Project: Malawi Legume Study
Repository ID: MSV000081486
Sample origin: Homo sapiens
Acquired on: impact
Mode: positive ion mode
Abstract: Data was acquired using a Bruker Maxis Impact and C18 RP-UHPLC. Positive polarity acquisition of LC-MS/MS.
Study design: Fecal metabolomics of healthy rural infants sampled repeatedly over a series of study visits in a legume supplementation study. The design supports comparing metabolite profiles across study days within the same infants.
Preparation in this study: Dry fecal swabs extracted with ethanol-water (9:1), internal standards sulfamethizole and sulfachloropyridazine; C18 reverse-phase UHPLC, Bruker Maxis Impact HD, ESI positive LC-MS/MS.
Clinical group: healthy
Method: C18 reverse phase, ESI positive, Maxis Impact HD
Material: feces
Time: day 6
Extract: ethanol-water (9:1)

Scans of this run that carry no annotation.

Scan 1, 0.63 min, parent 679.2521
dominant [above 50% of base peak]: 365.1368 | major [20-50%]: 337.1043 | minor [5-20%]: 338.1060	366.1419 | trace [below 5%]: 183.9573	337.2295	365.2288	417.0594	417.8576	425.0490	444.9551	479.1776	513.2219	526.0042	572.5898	595.2526	607.5401	622.0325	622.9992	624.9322	644.0296	648.7625

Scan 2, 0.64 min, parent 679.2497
dominant [above 50% of base peak]: 337.1027	365.1363 | major [20-50%]: 366.1322 | minor [5-20%]: 338.1044 | trace [below 5%]: 243.0450	302.0841	323.0981	327.1196	331.1532	337.7713	339.1197	342.9243	365.0904	367.1451	435.0438	475.9879	478.1650	489.8437	550.9280	565.1957	581.9297	673.2903

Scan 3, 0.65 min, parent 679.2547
dominant [above 50% of base peak]: 337.1030	365.1346 | minor [5-20%]: 337.0343	338.1126	366.1394	584.5067 | trace [below 5%]: 145.0406	204.0982	246.0258	300.9143	335.0237	350.9802	361.9595	371.2076	416.0508	426.4088	464.1392	478.8903	514.0164	515.9648	561.0764	663.8724

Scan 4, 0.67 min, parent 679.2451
dominant [above 50% of base peak]: 365.1351 | major [20-50%]: 337.1027 | minor [5-20%]: 142.1411	338.1077	366.1394	367.1373 | trace [below 5%]: 178.9980	275.0883	287.1175	297.1372	363.0145	368.3714	371.9614	413.9609	438.5255	469.8658	499.9322	530.9169	582.2386	600.0718	610.9364	622.0283

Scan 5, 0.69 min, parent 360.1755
dominant [above 50% of base peak]: 163.0743 | minor [5-20%]: 105.0336	164.0779	165.0822	167.0602	197.1123	219.0366	222.0278	271.0901	308.9301	316.9526	340.2167	344.0600 | trace [below 5%]: 164.9436	197.0106	223.0201	255.0912	258.9432	288.9726	289.9997	320.0417	329.1456

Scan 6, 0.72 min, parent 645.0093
dominant [above 50% of base peak]: 337.1024	645.0146 | major [20-50%]: 107.9637	149.0568	179.2041	243.8943	252.9025	256.8571	302.9318	310.1053	334.0968	338.1183	351.0863	359.0620	379.4301	394.9105	407.1026	467.0394	470.4523	521.2717	564.5453	619.9781

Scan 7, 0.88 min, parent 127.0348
dominant [above 50% of base peak]: 127.0378 | major [20-50%]: 84.9594 | trace [below 5%]: 109.0257

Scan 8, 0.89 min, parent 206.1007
dominant [above 50% of base peak]: 188.0695 | major [20-50%]: 146.0605 | minor [5-20%]: 118.0668	143.0712	144.0795	170.0611	189.0757 | trace [below 5%]: 77.0364	84.0806	95.0479	105.0232	105.0373	117.0521	122.0662	132.0809	148.0863	159.0862	160.0959	162.0102	182.0226	197.0187	198.0127

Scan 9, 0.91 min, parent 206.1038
dominant [above 50% of base peak]: 188.0696 | major [20-50%]: 144.0821	146.0591 | minor [5-20%]: 117.0609	118.0669	189.0715 | trace [below 5%]: 91.0540	105.0332	117.0888	119.0673	132.0754	140.0290	142.0645	147.0621	159.0968	167.9816	179.0062	182.0827	186.9863	195.0475	197.0105	204.0898

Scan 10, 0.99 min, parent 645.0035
dominant [above 50% of base peak]: 149.0606	337.0955 | major [20-50%]: 95.0889	97.0300	231.9798	254.0123	273.0663	281.0949	282.0826	348.1938	427.1049	445.3378	455.0105	458.5444	471.0231	491.3797	574.9321	609.3027	641.0156 | minor [5-20%]: 105.0353	330.1829	460.9705

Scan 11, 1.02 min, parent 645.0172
dominant [above 50% of base peak]: 149.0591	337.1080	645.0243 | major [20-50%]: 151.9778	206.0375	246.9289	257.9340	276.0439	330.8217	331.2292	332.1559	334.9111	358.9098	390.0498	446.1127	446.7070	512.9649	538.7297	569.0340	583.0109	600.9099	623.0550

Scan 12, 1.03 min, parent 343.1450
dominant [above 50% of base peak]: 163.0753 | major [20-50%]: 105.0361 | minor [5-20%]: 106.0366	107.0510	130.9962	164.0603	164.0822	173.0320	174.0137	191.0417	200.1858	206.9118	234.0070	265.0107	270.9465	309.0199	341.0820 | trace [below 5%]: 163.0385	210.8879	214.0367	228.0556	274.9856

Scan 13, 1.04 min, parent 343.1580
dominant [above 50% of base peak]: 163.0756 | minor [5-20%]: 105.0346	163.0018	165.0781	166.0453	267.0646	289.0865	341.2363 | trace [below 5%]: 179.0060	231.0024	241.0712	267.0064

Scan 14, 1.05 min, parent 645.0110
dominant [above 50% of base peak]: 149.0569	337.0941	365.1351	576.9399	642.0025	645.0159 | major [20-50%]: 161.9964	295.2785	315.1385	354.8710	393.9747	415.0100	424.9967	427.8481	445.0710	459.1091	462.1221	518.9223	531.9517	562.6553	576.0735	605.9456

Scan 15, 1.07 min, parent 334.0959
dominant [above 50% of base peak]: 149.0589 | major [20-50%]: 150.0637 | trace [below 5%]: 105.0343	106.0375	125.9580	149.9980	319.3021

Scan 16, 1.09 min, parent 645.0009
dominant [above 50% of base peak]: 149.0584	334.1103	337.1014 | major [20-50%]: 198.1001	208.9598	212.0270	216.8947	219.0668	280.9149	293.0017	335.0274	377.9988	458.0894	459.3780	466.8716	520.4773	538.4073	544.9723	563.0818	597.0909	619.1773	630.6200

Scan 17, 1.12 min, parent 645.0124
dominant [above 50% of base peak]: 149.0628	337.1004	645.0093 | major [20-50%]: 149.0457	302.9170	304.1798	357.9641	387.9955	410.1968	427.6631	462.9117	514.8906	540.8096	542.7988	577.6508	590.0339	622.0259 | minor [5-20%]: 315.1259	357.2236	399.8954	478.0037	565.5876

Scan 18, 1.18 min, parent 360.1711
dominant [above 50% of base peak]: 163.0751 | minor [5-20%]: 105.0341	127.0377	164.0760	187.1049	209.0560	222.9626	307.8958	323.1021	338.9295	358.1352 | trace [below 5%]: 125.0128	213.9902	244.9418	261.9298	307.1852	334.9922	341.3042	345.1443	355.8078

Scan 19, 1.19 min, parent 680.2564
dominant [above 50% of base peak]: 365.1359 | major [20-50%]: 337.1039	366.1387 | minor [5-20%]: 337.0164	338.1058 | trace [below 5%]: 176.0283	271.9702	285.0662	313.0856	365.1877	365.7766	366.1864	383.7724	397.0981	488.9540	531.0726	553.2358	555.2020	576.8632	597.6257	601.7514	621.9029

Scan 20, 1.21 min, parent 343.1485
dominant [above 50% of base peak]: 163.0750 | major [20-50%]: 105.0341 | minor [5-20%]: 77.0409	106.0373	135.0425	154.9298	164.0803	168.0347	169.0935	190.9637	194.0336	194.9756	197.1177	225.0131	225.0562	239.8398	267.0223	297.0892	335.8820 | trace [below 5%]: 139.0234	265.0154	305.1422

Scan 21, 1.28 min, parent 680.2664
dominant [above 50% of base peak]: 365.1368 | major [20-50%]: 337.1052 | minor [5-20%]: 338.1038	365.1873	366.1419	384.9604 | trace [below 5%]: 126.0328	204.9198	241.9305	288.9528	290.9338	335.1795	350.8754	365.0891	366.0895	366.8431	368.1508	424.0117	575.8994	588.1941	614.0594	649.9871

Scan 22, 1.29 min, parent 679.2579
dominant [above 50% of base peak]: 365.1341 | major [20-50%]: 337.1073 | minor [5-20%]: 337.0677	338.1083	366.1396 | trace [below 5%]: 252.9006	270.9490	271.9277	284.8161	366.8780	370.8782	407.0531	410.8966	479.5511	486.5193	509.9385	544.8914	573.1517	588.4601	597.1251	612.4296	616.5537

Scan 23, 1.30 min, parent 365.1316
dominant [above 50% of base peak]: 365.1367 | trace [below 5%]: 99.0432	117.0545	149.0598	193.0054	215.2224	239.1409	243.0951	263.1201	268.0257	284.9012	287.9511	314.0313	347.1678	359.8393

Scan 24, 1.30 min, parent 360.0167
dominant [above 50% of base peak]: 163.0759 | minor [5-20%]: 103.0525	105.0319	143.0777	164.0802	184.9418	232.9323	235.0671	285.1030	307.1647	315.0612	315.0979 | trace [below 5%]: 109.1005	163.0453	197.1327	210.0927	270.8936	313.1837	321.0680	336.9074	340.1261

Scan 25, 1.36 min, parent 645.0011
dominant [above 50% of base peak]: 337.1049 | major [20-50%]: 105.0340	126.0445	150.0751	179.0084	207.8499	213.8920	233.0026	319.1425	331.0907	337.0524	349.1952	381.2696	390.1016	469.9249	507.4297	522.9817	551.5512	565.6564	611.3243	629.8423	642.3124

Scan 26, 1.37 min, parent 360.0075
dominant [above 50% of base peak]: 163.0755 | major [20-50%]: 105.0331 | minor [5-20%]: 160.9604	164.0601	188.0075	189.0358	203.0893	231.9901	239.8953	239.9852	257.0071	287.0056	302.0090	316.9482	326.0168	328.3518	351.6960 | trace [below 5%]: 129.0889	276.9561	298.1166	313.2052

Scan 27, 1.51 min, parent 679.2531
dominant [above 50% of base peak]: 337.1062	365.1331 | major [20-50%]: 366.1357 | minor [5-20%]: 338.1021	512.4325 | trace [below 5%]: 197.0163	265.0200	360.1665	365.0454	367.1422	422.0427	428.0633	441.8681	471.4964	476.5090	503.0178	521.0378	548.9686	557.2783	581.0537	626.6696	630.4876

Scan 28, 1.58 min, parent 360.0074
dominant [above 50% of base peak]: 163.0741 | major [20-50%]: 105.0340 | minor [5-20%]: 131.0824	135.0014	149.0540	163.0322	214.1226	237.0102	282.0356	318.8971	337.9613	339.1590	344.9505

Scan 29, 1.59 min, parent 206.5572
dominant [above 50% of base peak]: 162.0536 | major [20-50%]: 190.0489 | minor [5-20%]: 116.0508	144.0452	178.0498	195.0479 | trace [below 5%]: 77.0320	95.0693	96.0446	105.0369	115.0545	134.0599	162.0899	163.0949	164.1004	165.1143	186.1180	197.0101

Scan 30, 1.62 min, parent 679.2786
dominant [above 50% of base peak]: 337.1035	365.1375 | major [20-50%]: 366.1398 | minor [5-20%]: 337.0577	338.1094	346.3844	367.1439 | trace [below 5%]: 225.9326	246.9372	310.9828	326.2315	339.1001	364.2131	367.0650	375.9630	397.9917	465.8882	498.0041	543.9109	564.3880	628.0332	669.7256

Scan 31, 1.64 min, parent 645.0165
dominant [above 50% of base peak]: 149.0553	315.1174	337.1071 | major [20-50%]: 150.0625	286.1145	317.1217	333.1000	349.9673	406.9906	409.8553	445.2230	451.9519	465.9459	487.5547	488.1321	492.0575	525.9498	609.3116	622.0290	640.9866 | minor [5-20%]: 329.0686	512.0804

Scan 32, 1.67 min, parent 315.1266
dominant [above 50% of base peak]: 149.0592 | minor [5-20%]: 105.0331	150.0635

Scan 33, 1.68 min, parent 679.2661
dominant [above 50% of base peak]: 337.1042	365.1338 | minor [5-20%]: 338.1058	366.1360 | trace [below 5%]: 233.0709	243.0844	262.1142	309.9939	325.9004	339.0737	339.1070	364.7614	365.0704	367.1439	383.1509	397.0395	411.9343	424.0119	447.4769	548.9467	549.0203	639.6408

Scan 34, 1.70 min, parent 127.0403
dominant [above 50% of base peak]: 127.0394 | major [20-50%]: 84.9588 | minor [5-20%]: 84.0428

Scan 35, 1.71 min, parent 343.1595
dominant [above 50% of base peak]: 163.0753 | major [20-50%]: 105.0335 | minor [5-20%]: 164.0784	224.1332	238.9743	245.1555	245.9624	271.0883	331.2115 | trace [below 5%]: 86.0948	123.0392	123.1137	162.8831	165.0841	193.0023	201.9221	236.0409	282.0327	303.0470	316.9418	319.0623	322.3481

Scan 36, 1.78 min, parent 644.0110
dominant [above 50% of base peak]: 644.0076 | minor [5-20%]: 89.0586	149.0553	173.0997	191.0462	224.0165	232.9320	250.9537	310.3019	318.9567	323.8828	337.1104	365.1051	373.9381	395.9606	402.1147	457.1496	488.7259	500.5258	558.9504	577.0113	641.5432

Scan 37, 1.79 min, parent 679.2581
dominant [above 50% of base peak]: 337.1033	365.1335 | major [20-50%]: 366.1357 | minor [5-20%]: 214.8957	337.0266	338.1046	363.1792	365.2263	622.0247 | trace [below 5%]: 178.9338	186.9191	243.0970	278.0726	340.1196	344.9821	360.1016	400.1159	431.4250	524.0045	534.9733	562.2425	582.0867

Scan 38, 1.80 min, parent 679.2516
dominant [above 50% of base peak]: 365.1366 | major [20-50%]: 337.1008	366.1331 | minor [5-20%]: 268.2154	367.1447	552.0068 | trace [below 5%]: 149.0589	306.8267	364.3080	372.1250	389.0819	401.7650	439.0119	458.1813	462.8184	512.9266	516.9114	525.0085	545.0836	597.5508	609.4478	611.8955

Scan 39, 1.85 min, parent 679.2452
dominant [above 50% of base peak]: 337.1055	365.1342 | minor [5-20%]: 338.1115	339.1034	366.1404 | trace [below 5%]: 112.1132	182.9993	206.9505	215.0357	309.0265	335.9185	336.3172	354.0216	367.1546	384.8849	408.9454	410.0692	429.0164	455.9032	456.1549	474.9215	622.0337

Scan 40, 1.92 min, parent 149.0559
dominant [above 50% of base peak]: 149.0589 | major [20-50%]: 105.0340 | trace [below 5%]: 96.0556	104.0114	118.0652	122.0204	137.0129

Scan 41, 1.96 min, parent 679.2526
dominant [above 50% of base peak]: 365.1349 | major [20-50%]: 337.1036	366.1355 | minor [5-20%]: 338.1078	367.1378	677.3368 | trace [below 5%]: 231.0594	243.0562	282.0560	295.0265	302.9510	303.2003	325.0839	366.1823	379.9751	399.0762	411.8107	485.0547	494.0343	551.0115	585.3481	652.1097

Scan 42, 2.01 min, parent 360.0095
dominant [above 50% of base peak]: 163.0740 | minor [5-20%]: 105.0348	115.9993	126.9703	127.0722	152.0592	163.0448	164.0886	166.0759	175.1490	176.0871	197.0164	251.0677	264.9444	303.1819	305.1567	326.2054	348.9944	358.1819 | trace [below 5%]: 227.1439

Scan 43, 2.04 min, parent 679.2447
dominant [above 50% of base peak]: 337.1040	365.1344 | major [20-50%]: 366.1416 | minor [5-20%]: 338.1082	478.5109	643.5655 | trace [below 5%]: 163.0813	229.9755	243.0841	301.0337	303.7695	306.0453	316.0844	357.3022	367.9635	368.1776	439.1839	520.7615	533.5759	559.9065	615.5698	621.9930

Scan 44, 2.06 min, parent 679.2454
dominant [above 50% of base peak]: 337.1022	365.1357 | minor [5-20%]: 177.8581	338.1057	348.0580	365.8971	366.1375 | trace [below 5%]: 128.9950	296.0399	337.0338	345.8645	365.0876	428.5046	437.0760	442.1579	443.0350	516.9443	569.1129	608.5709	622.0266	622.9885	661.0961

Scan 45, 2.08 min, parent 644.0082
dominant [above 50% of base peak]: 644.0156 | minor [5-20%]: 183.1040	276.9991	283.0943	329.0964	334.0998	335.1025	337.1069	338.0776	368.9346	420.0128	443.9764	608.3600	610.2076	637.7798	640.9929 | trace [below 5%]: 183.0745	269.0806	280.9860	469.5299	528.9478	581.9475

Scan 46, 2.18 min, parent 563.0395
dominant [above 50% of base peak]: 293.0107 | minor [5-20%]: 181.0903	189.0669	250.0465	252.0426	278.0536	293.1371	294.0260	295.0118	297.9897	311.0267	372.9369	375.2358	379.9406	386.0231	399.0869	440.1767	456.1216	467.5674	488.0395	496.4868	497.5014

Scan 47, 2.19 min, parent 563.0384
dominant [above 50% of base peak]: 293.0113 | major [20-50%]: 294.0127 | minor [5-20%]: 105.0329	165.9888	289.2059	292.1237	295.0166	337.1082	406.9439	419.9483	437.7896	494.0310	560.7730	561.2468 | trace [below 5%]: 243.0919	252.1295	270.7539	292.2568	306.0164	389.7106	524.4794	558.0070

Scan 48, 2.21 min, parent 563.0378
dominant [above 50% of base peak]: 293.0122 | major [20-50%]: 311.0297 | minor [5-20%]: 192.0249	249.1446	291.9091	292.0262	294.0143	295.0158	337.1066	341.2325	354.8284	358.8848	363.0134	364.9946	401.1020	415.4723	426.0277	427.1759	450.5189	475.0171	485.0152	517.0162

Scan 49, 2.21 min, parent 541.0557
dominant [above 50% of base peak]: 156.0105	271.0306 | minor [5-20%]: 157.0101	158.0058	272.0358	273.0300	344.9993 | trace [below 5%]: 116.0261	163.0733	187.1106	219.9413	243.0499	270.1142	270.1605	272.1914	301.0715	385.0930	389.0935	406.1729	456.5060	477.9954	484.5583

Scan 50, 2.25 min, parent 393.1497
dominant [above 50% of base peak]: 216.0864	300.1100	393.1475 | minor [5-20%]: 160.9664	185.9424	189.0038	202.0705	203.0837	204.1037	217.0876	230.1007	231.1012	240.0855	246.1033	265.9242	295.1924	333.1284	337.1054	348.9995	375.1475	375.2982	382.2030

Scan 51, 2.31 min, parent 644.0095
dominant [above 50% of base peak]: 644.0146 | minor [5-20%]: 130.0629	178.9953	213.1222	272.1710	280.0958	283.1085	299.1078	315.1051	322.8771	332.1734	333.1606	335.1887	343.9187	464.0170	486.0482	486.9017	528.9467	533.1162	564.2012	602.0253	640.9949

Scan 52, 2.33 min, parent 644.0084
dominant [above 50% of base peak]: 644.0095 | minor [5-20%]: 149.0594	155.0799	193.0922	197.0085	224.1099	246.1132	276.9952	314.9640	331.1542	332.1684	338.0985	356.9910	366.1053	382.9120	443.1082	468.9699	471.1659	511.0393	512.5076	543.2828	639.9821

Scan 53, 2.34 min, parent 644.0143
dominant [above 50% of base peak]: 644.0104 | minor [5-20%]: 138.0556	155.0835	250.9328	333.0896	333.1299	335.0320	337.1122	348.9310	396.0337	412.1512	454.5184	455.9702	475.9527	485.1472	492.4718	542.9717	582.0027	602.0353	621.9979	640.3630	642.2355

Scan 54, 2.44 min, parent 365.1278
dominant [above 50% of base peak]: 123.0433	139.0754	147.0987	173.1671	197.0980	226.1184	243.1042	248.1559	261.1006	263.8468	272.1507	285.0571	303.1676	307.0146	327.9796	334.1017	340.9684	347.8682	363.0320	363.2605 | major [20-50%]: 191.0770	289.0312

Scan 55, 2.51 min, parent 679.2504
dominant [above 50% of base peak]: 337.1038	365.1351 | minor [5-20%]: 337.0483	338.1069	366.1361	630.3024 | trace [below 5%]: 166.0586	230.0762	244.0997	278.0914	291.9899	297.9345	337.9474	341.0625	341.8512	365.0739	415.4481	433.1728	475.2399	480.0174	505.9471	517.9714

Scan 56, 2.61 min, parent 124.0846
dominant [above 50% of base peak]: 124.0863 | minor [5-20%]: 102.9720	116.9714	120.0182

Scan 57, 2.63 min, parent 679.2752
dominant [above 50% of base peak]: 365.1360 | major [20-50%]: 337.1046 | minor [5-20%]: 338.1107	366.1403 | trace [below 5%]: 162.0556	228.9800	270.9866	274.9387	275.9851	304.1015	321.9960	354.9703	364.0867	365.0726	367.1376	404.0948	442.5166	501.1870	521.8244	581.5361	621.9451	665.3625

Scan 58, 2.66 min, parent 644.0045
dominant [above 50% of base peak]: 644.0088 | minor [5-20%]: 149.0613	150.0638	204.9702	244.1305	289.1027	329.1480	392.8642	399.9450	418.8799	438.4342	460.9957	483.2871	500.0378	516.1748	567.7247	573.1956	606.1629	622.0240	641.0085	641.5079	642.0183

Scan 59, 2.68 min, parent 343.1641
dominant [above 50% of base peak]: 163.0748 | minor [5-20%]: 86.0961	105.0318	164.0784	213.1629 | trace [below 5%]: 84.0811	163.0309	165.0513	178.0613	185.1545	199.1835	219.1038	220.1013	227.1555	260.0412	267.0398	281.1505	282.0847	295.0439	307.0979	312.0657	329.1211

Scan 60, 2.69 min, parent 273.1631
dominant [above 50% of base peak]: 152.9505	163.0246	186.9214	212.9450	213.1000	219.2077	231.1097	243.0939	258.1209	261.0564 | major [20-50%]: 121.0996	222.9559	250.0218	253.9570	255.1615

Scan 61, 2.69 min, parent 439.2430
dominant [above 50% of base peak]: 147.0436	292.1998 | major [20-50%]: 204.1053	205.1068	275.1731	294.2190	439.2427 | minor [5-20%]: 119.0514	129.0999	129.1369	167.8108	206.1141	221.0764	221.1301	229.1712	245.9441	274.1924	275.2067	276.1732	277.1884	323.0876	357.1884

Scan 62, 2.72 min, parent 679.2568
dominant [above 50% of base peak]: 337.1029	365.1349 | major [20-50%]: 366.1360 | minor [5-20%]: 187.0961	338.1076 | trace [below 5%]: 130.0681	186.0787	203.1004	232.9620	301.1248	329.8525	332.9850	339.1241	365.0476	367.1383	369.2878	376.0173	385.1289	507.4507	512.9005	520.4482	561.0961

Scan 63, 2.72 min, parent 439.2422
dominant [above 50% of base peak]: 147.0424	204.1035	292.2032 | major [20-50%]: 439.2478 | minor [5-20%]: 119.0434	146.1673	179.0012	186.0989	201.0685	203.1156	206.1037	215.0227	221.1274	246.1378	256.0702	265.0767	274.1854	275.1723	293.1928	296.0916	323.0928	331.2280
